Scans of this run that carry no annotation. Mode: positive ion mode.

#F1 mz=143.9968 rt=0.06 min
# 40-100%
84.9598 / 120.0235 / 122.0192
# 10-40%
97.0075 / 102.9702
# 0-10%
78.9971 / 102.0129 / 120.9806 / 121.0273 / 121.9660

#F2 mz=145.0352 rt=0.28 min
# 40-100%
122.0192
# 10-40%
84.9598 / 97.0074
# 0-10%
102.9701 / 104.0084 / 121.9659

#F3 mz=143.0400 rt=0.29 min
# 40-100%
120.0235
# 10-40%
84.9597 / 97.0075
# 0-10%
60.9581 / 78.9971 / 102.0128 / 102.9701 / 118.9680 / 120.9807

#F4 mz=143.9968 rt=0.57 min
# 40-100%
84.9598 / 120.0236 / 122.0192
# 10-40%
97.0076 / 102.9702 / 120.9808
# 0-10%
78.9971 / 102.0128 / 121.0269 / 121.9662

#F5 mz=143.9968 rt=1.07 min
# 40-100%
84.9598 / 120.0235 / 122.0192
# 10-40%
97.0076 / 102.9702 / 120.9808
# 0-10%
78.9972 / 102.0130 / 121.0271 / 121.9659

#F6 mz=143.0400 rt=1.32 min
# 40-100%
84.9597 / 120.0235
# 10-40%
97.0076 / 102.9702
# 0-10%
60.9581 / 78.9971 / 102.0128 / 120.9808

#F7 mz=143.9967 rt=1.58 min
# 40-100%
84.9598 / 120.0235 / 122.0191
# 10-40%
97.0076 / 102.9702 / 120.9808
# 0-10%
78.9972 / 102.0131 / 121.0270 / 121.9663

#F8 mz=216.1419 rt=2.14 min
# 40-100%
151.9379 / 216.1415
# 10-40%
80.9479 / 92.0523 / 133.9266
# 0-10%
92.9003 / 110.9403 / 176.1458

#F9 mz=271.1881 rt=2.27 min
# 40-100%
271.1878
# 10-40%
240.2323 / 254.2479
# 0-10%
64.9241 / 67.0251 / 120.1159

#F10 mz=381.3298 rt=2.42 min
# 40-100%
381.3296
# 10-40%
129.0483 / 145.0428 / 363.3192
# 0-10%
76.0079

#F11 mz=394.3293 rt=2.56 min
# 40-100%
394.3296
# 10-40%
214.9408 / 240.9564 / 297.0181
# 0-10%
127.0475 / 196.8575 / 217.1951

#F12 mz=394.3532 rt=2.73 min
# 40-100%
89.0597 / 195.1220
# 10-40%
56.2370 / 66.2203 / 87.3249 / 145.6403 / 222.5831 / 335.4483

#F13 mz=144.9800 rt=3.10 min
# 40-100%
121.9661
# 10-40%
62.9294 / 103.9554
# 0-10%
120.9649 / 144.9823

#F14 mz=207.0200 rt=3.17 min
# 40-100%
115.9640
# 10-40%
133.9743 / 184.0019
# 0-10%
116.9723 / 165.9911

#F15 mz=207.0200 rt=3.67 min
# 40-100%
115.9641 / 133.9746
# 10-40%
184.0017
# 0-10%
116.9721 / 156.9909 / 158.0094 / 165.9911 / 194.8117

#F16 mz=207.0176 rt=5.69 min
# 40-100%
115.9641 / 133.9746
# 10-40%
184.0016
# 0-10%
116.9721 / 124.0869 / 156.9908 / 165.1136 / 165.9912 / 166.0976

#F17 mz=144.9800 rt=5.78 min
# 40-100%
121.9661
# 10-40%
62.9294 / 103.9555
# 0-10%
144.9821

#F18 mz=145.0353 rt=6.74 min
# 40-100%
122.0192
# 10-40%
97.0075 / 121.9662
# 0-10%
62.9295 / 84.9598 / 102.9699 / 104.0086

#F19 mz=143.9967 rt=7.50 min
# 40-100%
84.9597 / 120.0235 / 122.0191
# 10-40%
97.0075 / 102.9702 / 120.9809
# 0-10%
56.9652 / 78.9972 / 102.0127 / 121.9663

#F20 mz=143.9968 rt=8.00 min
# 40-100%
84.9598 / 120.0235 / 122.0191
# 10-40%
97.0076 / 102.9702
# 0-10%
56.9653 / 78.9971 / 102.0129 / 120.9808 / 121.9662

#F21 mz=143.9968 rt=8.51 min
# 40-100%
84.9597 / 120.0235 / 122.0192
# 10-40%
97.0076 / 102.9702 / 120.9806
# 0-10%
78.9971 / 102.0128 / 121.9659

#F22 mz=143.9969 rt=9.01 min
# 40-100%
84.9598 / 120.0236 / 122.0193
# 10-40%
97.0077 / 102.9703 / 120.9808
# 0-10%
78.9973 / 98.0965 / 102.0132 / 121.9663

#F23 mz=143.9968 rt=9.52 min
# 40-100%
84.9598 / 120.0236 / 122.0192
# 10-40%
97.0076 / 102.9702 / 120.9808
# 0-10%
78.9972 / 102.0130 / 121.9659

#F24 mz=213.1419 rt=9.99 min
# 40-100%
131.9297 / 149.9404
# 10-40%
90.9031 / 129.0475 / 145.0424 / 213.1416
# 0-10%
88.0757 / 179.0998 / 195.1305 / 197.1114

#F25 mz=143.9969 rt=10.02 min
# 40-100%
84.9598 / 120.0236 / 122.0192
# 10-40%
60.9581 / 79.0181 / 88.0231 / 97.0077 / 102.9702 / 121.9662
# 0-10%
62.9294

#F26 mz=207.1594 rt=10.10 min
# 40-100%
84.9598
# 10-40%
102.9702 / 143.9968
# 0-10%
115.9640 / 120.9807 / 125.9863 / 148.0872 / 162.0072 / 165.1130 / 166.0976

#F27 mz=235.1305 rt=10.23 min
# 40-100%
235.1309
# 10-40%
170.9428
# 0-10%
185.2318 / 193.9291

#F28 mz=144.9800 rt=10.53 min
# 40-100%
121.9660
# 10-40%
62.9294 / 103.9555
# 0-10%
144.9821

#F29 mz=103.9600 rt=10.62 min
# 40-100%
58.0656 / 62.9294
# 0-10%
57.9233

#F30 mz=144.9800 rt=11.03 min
# 40-100%
121.9661
# 10-40%
62.9294 / 103.9554
# 0-10%
144.9820

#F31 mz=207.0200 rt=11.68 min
# 40-100%
115.9640
# 10-40%
133.9745 / 184.0016
# 0-10%
116.9721 / 156.9908 / 165.9906

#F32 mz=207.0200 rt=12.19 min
# 40-100%
115.9640
# 10-40%
133.9745 / 184.0013
# 0-10%
116.9719 / 165.9908

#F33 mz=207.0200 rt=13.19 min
# 40-100%
115.9640
# 10-40%
133.9746 / 184.0015
# 0-10%
116.9718 / 156.9906 / 165.9911

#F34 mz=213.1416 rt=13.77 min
# 40-100%
149.9403 / 213.1414
# 10-40%
90.9032 / 129.0477 / 131.9297 / 145.0428
# 0-10%
167.9508 / 172.9563 / 195.1310 / 197.1101

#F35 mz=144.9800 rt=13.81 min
# 40-100%
121.9660
# 10-40%
62.9294 / 103.9555
# 0-10%
144.9820

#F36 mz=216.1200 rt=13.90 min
# 40-100%
151.9398
# 10-40%
80.9479 / 133.9299 / 169.9502 / 175.0975
# 0-10%
90.9767 / 134.0709 / 174.9568 / 176.0817 / 199.0977

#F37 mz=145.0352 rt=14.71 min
# 40-100%
122.0192
# 10-40%
97.0076 / 121.9661
# 0-10%
62.9295 / 84.9597 / 102.9702 / 103.9555 / 104.0086 / 145.0354

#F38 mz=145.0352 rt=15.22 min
# 40-100%
122.0191
# 10-40%
84.9597 / 97.0074
# 0-10%
102.9702 / 121.9658

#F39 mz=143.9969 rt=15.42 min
# 40-100%
84.9598 / 120.0236 / 122.0193
# 10-40%
97.0076 / 102.9703 / 120.9810
# 0-10%
78.9973 / 102.0130 / 121.9662

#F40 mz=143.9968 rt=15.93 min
# 40-100%
84.9598 / 120.0235 / 122.0191
# 10-40%
97.0076 / 102.9703
# 0-10%
56.9652 / 78.9972 / 102.0129 / 120.9809 / 121.9661

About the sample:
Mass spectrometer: Q Exactive
Sample: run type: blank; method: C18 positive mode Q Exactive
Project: ONR Primary - Human-Plasma
